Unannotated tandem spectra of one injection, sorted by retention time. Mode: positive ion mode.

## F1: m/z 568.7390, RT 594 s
564.9974 30
301.2153 32
272.2025 34
243.1761 59
231.1965 38
214.1549 100
193.7823 40
193.1134 26
185.1371 44
173.1547 63
117.0907 35
115.1099 58
81.0288 79

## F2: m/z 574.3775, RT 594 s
574.3762 34
572.0682 6
571.7335 9
571.3966 44
571.0591 100
570.7240 35
570.3884 13
570.0629 4
426.2445 4
397.2231 3
365.1487 5
311.1576 3
249.0493 4
231.8070 4
214.1558 4
213.1261 3
209.0058 3
207.0161 4
193.0165 3
191.0243 6
189.0067 5
185.1312 4

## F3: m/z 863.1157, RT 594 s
832.6218 11
659.4721 11
446.3326 11
359.2606 14
330.7441 13
330.2382 42
327.7601 16
301.7119 17
301.2177 53
289.2345 13
272.1963 38
243.1733 38
231.2000 15
215.1560 11
214.1545 48
175.1318 13
174.1583 14
173.1527 100
117.0889 27
116.1140 16
115.1108 78
101.0954 31

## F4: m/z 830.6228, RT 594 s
543.3862 12
429.2872 11
371.2400 13
369.2615 11
359.2611 12
330.2405 18
301.7184 18
301.2190 43
289.2388 9
272.7001 14
272.1976 72
243.1764 83
233.1737 12
231.1959 27
214.1560 95
185.1340 41
175.1324 13
174.1560 11
173.1528 100
117.0891 25
115.1100 63
81.0291 29

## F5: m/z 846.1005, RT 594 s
844.5970 53
844.0951 98
843.5936 100

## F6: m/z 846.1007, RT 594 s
844.5972 54
844.0958 98
843.5940 100

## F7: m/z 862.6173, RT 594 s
859.0804 21
843.6124 11
776.0366 11
445.3056 15
388.2787 16
359.7661 11
359.2556 30
328.2484 12
301.2172 34
289.2355 22
272.6973 39
272.1965 59
243.1740 37
231.1971 21
214.1544 25
185.1333 11
175.1311 19
173.1523 69
159.1405 16
117.0854 13
115.1096 100
81.0309 16

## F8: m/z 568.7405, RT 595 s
565.5452 37
429.2809 60
272.2023 37
247.1699 39
233.1750 38
232.1148 38
231.1914 39
231.1210 34
193.1187 44
185.1349 100
173.1497 60
115.1096 86

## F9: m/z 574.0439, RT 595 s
574.0417 9
572.0590 2
571.7263 4
571.3925 19
571.0605 51
570.7256 100
570.3926 29
570.0560 4
307.1028 2
160.9818 2

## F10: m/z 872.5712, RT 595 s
870.5969 2
869.6314 2
869.1207 3
861.2244 2
846.0951 2
845.6006 6
845.1082 19
844.8008 3
844.5994 46
844.0942 97
843.5941 100
843.3721 2
826.3385 3
786.5524 4
785.5550 4
770.5561 2
686.8567 2
479.0096 2
371.2546 2
299.2519 3
267.1772 2
87.0514 2

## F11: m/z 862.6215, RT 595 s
427.3061 9
359.2610 15
347.2830 10
330.7442 9
330.2418 18
301.7240 15
301.2169 35
289.2415 11
272.6967 17
272.1967 50
243.1767 46
233.1731 9
232.1951 12
231.2078 14
214.1540 54
185.1387 15
175.1300 26
173.1532 100
117.0875 26
116.1139 10
115.1103 82
99.0812 9

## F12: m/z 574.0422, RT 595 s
574.0423 10
572.0637 2
571.7255 6
571.3949 19
571.0600 52
570.7263 100
570.3939 28
570.0598 4

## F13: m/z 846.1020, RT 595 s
844.5966 52
844.0953 100
843.5938 100

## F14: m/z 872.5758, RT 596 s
870.1083 2
869.6604 2
869.5659 2
846.0901 3
845.5831 5
845.0953 14
844.5967 43
844.0944 78
843.5942 100
799.5461 2
737.4208 2
429.2799 2
214.1625 3
185.1324 2
173.1514 6

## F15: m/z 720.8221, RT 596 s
720.8214 100
719.0412 18
719.0176 13
718.0073 31
717.8768 18
714.1687 21
713.4473 14
713.3828 16
711.9072 22
683.2464 14
637.4689 12
602.4091 13
579.3668 13
497.3310 14
489.3200 19
448.3381 12
431.2769 14
379.2415 14
359.0380 16
329.2568 14
214.1555 15
177.0604 12

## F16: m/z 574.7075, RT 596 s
574.7093 58
573.0583 9
572.8340 4
572.1606 5
572.0635 15
571.7283 26
571.3968 100
571.0659 43
570.7155 14
570.3839 7
510.4410 4
481.2327 4
426.2307 4
247.0465 8
243.1755 4
214.1512 4
189.0066 7
185.1371 7
173.1533 11
115.1099 9
99.0785 4
81.0279 10

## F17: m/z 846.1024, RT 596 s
844.5973 53
844.0955 97
843.5941 100

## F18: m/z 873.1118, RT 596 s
873.1174 51
871.6065 11
871.4309 3
870.6363 3
870.1337 6
847.5988 3
846.1086 3
845.6204 4
845.0981 15
844.5939 39
844.0976 76
843.5962 100
813.8875 2
347.2102 3
261.1278 2
173.1527 2

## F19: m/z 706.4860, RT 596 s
706.4846 100
704.5776 5
704.2389 7
703.4826 8
700.6123 6
698.1552 5
447.2913 5
381.7509 6
302.7121 6
292.0762 5
286.9296 6
267.1707 7
233.1738 6
215.1580 5
214.1520 6
210.8137 6
203.0501 5
197.1128 8
186.1217 6
177.0159 5
173.1553 5
139.0729 6

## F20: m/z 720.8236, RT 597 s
720.8228 100
719.0002 10
718.5058 8
717.4974 16
657.7506 9
631.8316 8
555.3654 8
493.6534 9
489.3466 12
471.4684 9
461.0593 9
400.2876 9
392.8180 8
342.0114 9
333.1186 10
313.1003 8
236.1620 9
185.1022 10
178.9857 8
177.1199 12
117.0851 12
89.0628 9

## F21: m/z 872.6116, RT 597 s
872.6170 100
871.1089 6
870.6298 6
870.1331 11
869.6252 6
869.5023 3
869.1025 3
845.5994 4
845.0980 13
844.5977 32
844.0951 81
843.5900 95
843.2407 4
822.5643 3
787.0544 3
786.0758 2
785.5568 3
649.3910 2
433.2658 2
345.2261 3
173.1508 4
104.9894 2

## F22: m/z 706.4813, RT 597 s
706.4873 100
704.8439 8
703.5281 5
702.4916 4
686.5443 5
679.4608 5
647.0065 4
612.4473 4
588.0376 5
546.3496 4
507.3707 4
505.3312 5
410.2599 4
344.9024 10
325.2211 4
312.1577 4
266.8472 4
253.1604 5
215.0982 4
137.1052 4
129.9909 4
115.1141 5

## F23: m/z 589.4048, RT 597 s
589.4022 100
587.8502 16
587.5530 15
586.4188 12
581.4672 9
571.3500 8
570.7230 11
511.2534 9
507.0725 8
425.2378 9
312.6710 18
287.1651 12
275.0955 8
249.0472 13
233.1968 10
232.1131 8
229.1322 8
190.0110 8
185.1380 10
181.0795 8
173.1546 10
122.9989 8

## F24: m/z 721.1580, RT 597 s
721.1587 100
719.5001 19
719.1744 26
719.0044 17
718.5151 14
718.4751 19
718.1790 12
700.6107 11
654.9338 16
619.4066 13
600.9998 15
593.9181 15
566.3370 11
391.3152 11
364.9464 12
346.2349 13
303.1895 11
267.1542 12
233.1712 18
231.1988 12
179.1133 11
100.0847 16

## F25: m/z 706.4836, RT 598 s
706.4819 100
704.7095 3
704.4955 4
702.2430 3
698.8143 3
621.4169 3
599.0615 2
578.1077 3
563.3647 3
492.0822 2
456.8253 2
447.2980 3
438.2906 2
411.2875 3
370.1390 2
363.9144 2
345.2348 2
302.2060 4
175.1347 3
137.1070 4
117.0910 9
99.0774 4

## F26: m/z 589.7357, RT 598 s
589.7368 100
587.4219 8
586.4575 5
570.3986 4
570.0500 3
565.9094 3
560.6651 4
538.4751 7
503.3659 4
429.2889 3
411.9796 4
350.2422 4
263.1976 3
255.1229 5
243.1730 4
233.0186 4
231.1195 5
215.1441 4
173.1496 7
169.0769 5
156.9483 4
81.0683 5

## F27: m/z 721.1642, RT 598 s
721.1583 100
719.5153 16
719.4751 8
719.1622 7
719.0125 10
718.4960 16
688.0051 8
683.5585 6
679.9867 6
655.4426 8
531.1908 17
505.3336 9
488.8214 8
481.2953 7
467.3391 9
355.2903 7
273.1841 7
265.1270 6
203.1799 7
173.1488 7
81.0285 9
80.9414 7

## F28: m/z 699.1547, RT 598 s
697.4833 26
696.4772 52
696.1437 28
695.9719 40
695.7173 36
680.9624 28
656.9450 44
656.4456 100
624.4359 26
612.9322 32
594.3833 34
496.3241 44
479.7906 28
467.3065 33
409.2663 47
349.1640 28
244.1665 41
225.7870 25
186.1252 42
117.0889 58
99.0792 30
81.0249 29

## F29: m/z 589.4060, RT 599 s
589.4056 100
587.5494 5
586.3695 2
586.0366 2
583.0724 2
570.3989 2
505.5235 2
483.5399 2
445.7775 2
415.1814 2
408.7738 3
380.2608 2
308.1536 2
301.7189 2
272.1991 3
233.0531 2
217.1081 2
211.9440 2
188.1310 2
116.0726 2
115.9664 2
81.0264 2

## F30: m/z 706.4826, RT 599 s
706.4868 100
704.8355 5
704.5068 7
703.5397 3
703.1274 3
621.4267 4
525.3537 3
503.3113 3
447.2981 3
409.2552 3
397.2259 3
305.8723 5
297.2068 4
286.8567 4
273.1887 5
267.1819 3
266.8391 3
253.0536 3
215.1522 8
189.0538 3
187.1272 4
99.0811 5

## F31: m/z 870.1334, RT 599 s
870.1292 35
867.6526 7
865.9225 9
865.6260 12
863.1109 7
845.0912 16
844.5975 68
844.0958 77
843.5928 100
838.2938 8
809.7515 7
795.5482 7
785.5620 10
776.5266 9
728.9893 7
708.3372 7
641.9333 7
620.9489 7
487.3268 8
243.1880 8
197.1134 9
173.1522 10

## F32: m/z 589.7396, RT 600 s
589.7374 100
588.0635 3
587.5411 2
587.4077 2
583.3809 1
574.7812 1
574.5463 1
569.4180 1
559.0225 1
422.9478 1
408.7756 1
320.1675 3
291.0756 1
261.1398 2
255.1203 1
231.0621 1
173.1532 1
117.0913 2
115.1100 2
102.0992 1
81.0289 3

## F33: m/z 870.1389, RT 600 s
870.1417 100
868.5753 17
867.6609 23
867.1265 18
865.7470 19
845.0931 23
844.5800 26
844.0916 90
843.5961 93
831.1393 18
812.3781 19
795.5371 17
786.5473 35
786.0547 22
700.4925 16
669.9528 22
545.3563 17
301.2210 26
272.1943 18
271.1537 15
173.1526 33
117.0910 15

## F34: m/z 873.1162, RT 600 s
873.1155 100
871.1371 4
870.6410 6
870.1380 7
844.5946 1
844.0950 2
843.5916 2
301.2182 1
173.1556 1

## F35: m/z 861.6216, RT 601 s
859.5968 15
859.1078 23
858.5907 27
858.0937 34
857.5894 20
659.4539 16
545.3641 18
488.3294 16
371.2459 16
312.2235 19
301.2148 57
273.1972 20
272.1993 40
243.1787 76
231.1982 25
214.1556 91
185.1326 25
173.1534 100
117.0881 39
115.1107 73
101.0944 39
99.0779 14

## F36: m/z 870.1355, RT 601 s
870.1339 98
867.1228 15
865.2158 12
864.6061 14
845.1050 20
844.5980 21
844.0954 42
843.5944 100
786.0386 16
785.5571 25
737.2917 13
735.4841 14
719.6693 12
620.4456 15
513.0123 12
505.3438 14
330.2419 15
173.1494 20

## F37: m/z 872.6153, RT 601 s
872.6156 100
870.6380 5
870.1377 6
844.5978 1
844.0870 1
843.5935 2
243.1754 1
214.1537 1
173.1549 1
115.1094 1

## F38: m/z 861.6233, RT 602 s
858.5906 27
858.0908 21
659.4607 10
371.2400 10
369.2615 15
359.2585 13
330.2375 24
301.2185 39
289.2415 10
272.6984 25
272.1960 51
243.1770 88
233.1756 19
231.1957 43
214.1550 62
185.1339 38
175.1359 12
173.1515 100
117.0896 21
115.1103 64
101.0952 26
81.0299 15

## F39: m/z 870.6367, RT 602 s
870.6386 100
868.1899 8
867.8669 7
845.1011 9
844.5933 8
844.1012 18
843.5956 17
771.6588 7
663.1136 8
563.3859 7
371.2297 7
301.2141 7
272.2058 8
243.1749 8
231.1983 8
214.1674 6
115.1083 15

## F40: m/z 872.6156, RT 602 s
872.6151 100
870.6397 6
870.1387 6
115.1122 1

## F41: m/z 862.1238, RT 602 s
858.5806 8
858.1047 8
601.4333 16
503.3579 8
487.3219 8
429.2820 12
301.2141 29
289.2369 17
273.2053 8
272.7014 14
272.1953 56
243.1791 53
233.1733 10
231.1916 14
215.1508 9
214.1544 100
185.1317 16
174.1571 27
173.1532 100
117.0883 16
115.1103 53
81.0288 31

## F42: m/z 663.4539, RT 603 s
663.4568 100
661.7963 6
660.4741 8
609.4072 7
608.4004 10
607.3888 32
553.3552 5
552.3356 28
551.3287 64
497.2767 9
496.2755 38
495.2678 81
440.2100 24
439.2074 45
384.1482 6
383.1457 26
379.1863 5
327.0775 16
251.0468 15
215.1588 5
206.0897 5
189.0536 5

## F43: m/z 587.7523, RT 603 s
586.0546 91
558.0094 43
460.3885 34
445.3171 40
331.2111 31
305.2223 43
285.8614 44
255.1627 41
243.1779 33
214.1602 65
213.1319 32
185.1331 90
173.1543 100
115.1154 43

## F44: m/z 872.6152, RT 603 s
872.6145 100
870.6388 6
870.1373 5
173.1528 1

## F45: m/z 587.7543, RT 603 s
473.3152 31
445.2772 41
427.3018 32
301.7185 37
272.2002 77
243.1732 33
231.1964 47
214.1570 87
211.1348 33
174.1548 31
173.1542 100
117.0887 44
115.1081 39
101.0974 32
81.0293 33

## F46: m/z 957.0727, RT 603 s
874.6132 7
874.2559 3
874.1198 28
873.6194 62
873.4614 3
873.4197 3
873.1169 100
872.9833 2
872.6142 89
871.5745 2

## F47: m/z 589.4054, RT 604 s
589.4048 100
587.7559 1
330.2435 1
285.8634 1
243.1724 1
214.1548 1
185.1354 1
115.1099 2
81.0287 1

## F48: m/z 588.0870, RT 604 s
588.0885 39
586.0561 70
546.7948 39
531.2209 41
302.2157 55
301.2177 91
286.1848 54
285.8640 44
272.1946 100
247.1703 55
231.1947 75
214.1521 60
193.1445 39
193.1123 40
185.1358 44
173.1459 48
115.1124 36
81.0293 84

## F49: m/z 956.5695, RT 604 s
952.6838 2
874.6180 8
874.1212 19
873.6152 44
873.1166 89
872.7712 2
872.6154 100

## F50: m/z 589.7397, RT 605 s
589.7393 100
272.1962 1
266.8506 1
247.1699 1
243.1758 1
214.1552 1
185.1362 1
173.1531 1
115.1105 1
81.0278 1

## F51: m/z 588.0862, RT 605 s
586.4191 41
563.3757 56
330.2372 100
231.1965 67
214.1561 68
185.1414 68
174.1565 55
173.1523 46
115.1104 91
81.0285 65

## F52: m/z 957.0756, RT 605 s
874.6157 6
874.1223 20
873.6194 39
873.1157 90
872.6144 100

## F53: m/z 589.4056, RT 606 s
589.4052 100
231.1968 1
214.1543 1
173.1536 1
115.1086 1

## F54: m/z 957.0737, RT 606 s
874.6202 5
874.1220 20
873.6172 48
873.1181 81
872.6155 100

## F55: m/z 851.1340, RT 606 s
848.9108 7
847.9112 8
847.5831 8
768.0429 8
755.1655 7
583.4258 9
349.2614 7
349.2296 8
307.2458 8
291.2238 8
234.1824 7
233.1732 34
231.1944 7
176.1326 9
175.1310 32
174.1561 9
173.1547 57
146.1122 7
117.0893 100
115.1109 48
101.0938 12
87.0430 9

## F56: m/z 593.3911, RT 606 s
593.3858 3
591.0787 6
590.7421 15
590.4094 60
590.0735 100
589.7394 41
589.4051 5

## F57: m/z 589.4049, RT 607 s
589.4054 100
272.2016 1
214.1550 1
185.1357 1
173.1551 1
81.0283 1

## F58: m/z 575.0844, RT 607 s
572.2984 13
572.0342 12
445.3097 13
291.7214 10
261.2053 13
244.1636 14
233.1744 23
231.1970 22
215.1434 15
186.1213 39
185.1378 26
175.1329 54
174.1546 13
173.1561 25
157.1011 23
150.0628 10
117.0876 100
115.1085 39
108.0839 19
101.0950 13
81.0297 15
77.0564 14

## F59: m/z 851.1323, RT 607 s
848.2360 19
847.6019 14
740.5206 10
583.3865 12
564.4213 10
483.3581 10
465.3719 11
465.3374 12
349.2836 13
291.2155 30
234.1794 14
233.1753 59
231.1956 29
195.1506 13
175.1327 94
174.1557 16
173.1527 80
159.1389 11
117.0899 100
115.1123 74
115.0736 12
101.0953 24

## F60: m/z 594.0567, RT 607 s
594.0601 34
591.7416 5
591.4056 11
591.0737 62
590.8737 5
590.7412 100
590.4077 93
590.0710 11
589.7410 11
564.3885 4
545.3556 4
534.3055 4
455.2667 5
347.1314 5
321.1819 4
247.0499 4
214.1565 4
189.0081 6
174.0737 4
173.1685 5
173.1505 5
117.0984 5

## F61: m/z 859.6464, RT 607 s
429.2838 13
371.2407 9
369.2649 13
359.2628 9
330.7428 10
330.2346 10
301.2183 36
289.2328 9
272.6980 14
272.1974 46
243.1770 62
233.1759 21
231.1957 15
214.1554 65
185.1358 27
175.1322 15
174.1556 14
173.1530 100
117.0898 26
116.1123 10
115.1098 70
81.0285 24

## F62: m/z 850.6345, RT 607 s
848.5712 10
848.2454 9
847.5754 16
846.5828 10
465.3455 9
425.3047 7
407.3015 8
349.2468 10
291.2146 23
273.2036 9
234.1767 7
233.1774 20
232.1916 9
231.1929 12
204.1562 9
203.1659 11
175.1329 79
174.1442 27
173.1512 61
117.0899 100
115.1114 62
101.0942 10

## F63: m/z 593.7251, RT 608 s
593.7198 3
592.0857 2
591.4091 4
591.0748 16
590.7404 40
590.4062 100
590.0732 50
589.7379 12
589.3997 4
589.0173 2
207.0131 2
191.0195 3
115.1080 2
